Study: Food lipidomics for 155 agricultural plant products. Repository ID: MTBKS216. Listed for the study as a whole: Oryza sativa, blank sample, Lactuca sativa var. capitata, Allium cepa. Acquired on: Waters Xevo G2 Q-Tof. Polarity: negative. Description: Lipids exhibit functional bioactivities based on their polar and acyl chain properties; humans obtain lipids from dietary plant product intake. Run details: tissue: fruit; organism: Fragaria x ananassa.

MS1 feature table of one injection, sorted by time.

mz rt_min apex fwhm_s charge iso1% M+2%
106.040 10.73 1.4e2 1 - - -
255.821 10.73 1.4e2 2 - - -
134.037 10.73 1.2e2 1 - - -
109.040 10.74 4.3e2 2 - - -
142.884 10.74 3.7e2 2 - - -
123.056 10.75 2.5e2 2 - - -
187.943 10.75 2.0e2 5 - - -
197.806 10.76 2.2e2 3 - - -
320.720 10.77 2.9e2 4 - - -
146.972 10.77 2.7e2 1 - - -
115.003 10.78 2.4e2 2 - - -
134.894 10.78 2.6e2 3 - - -
175.054 10.78 1.2e2 2 - - -
322.720 10.79 3.1e2 2 - - -
324.710 10.79 2.5e2 1 - - -
162.896 10.79 1.5e2 2 - - -
124.052 10.80 2.0e2 3 - - -
138.028 10.80 1.2e2 2 - - -
318.713 10.80 1.2e2 2 - - -
144.881 10.81 4.6e2 1 - - -
142.885 10.81 2.7e2 3 - - -
219.849 10.82 3.7e2 2 - - -
320.715 10.82 2.6e2 6 - - -
221.842 10.82 2.1e2 2 - - -
693.460 10.83 1.5e2 2 - - -
133.015 10.84 4.0e2 2 - - -
197.810 10.84 4.9e2 4 - - -
106.041 10.84 2.1e2 2 - - -
231.934 10.85 1.9e2 1 - - -
146.878 10.85 1.7e2 2 - - -
150.069 10.85 1.0e2 3 - - -
120.057 10.85 8.7e1 4 - - -
182.841 10.86 2.0e2 5 - - -
142.881 10.87 3.4e2 2 - - -
144.885 10.87 3.2e2 2 - - -
195.808 10.87 1.9e2 2 - - -
322.717 10.87 3.8e2 2 - - -
299.199 10.87 4.8e2 4 - - -
696.479 10.87 2.1e2 2 - - -
119.946 10.87 1.4e2 1 - - -
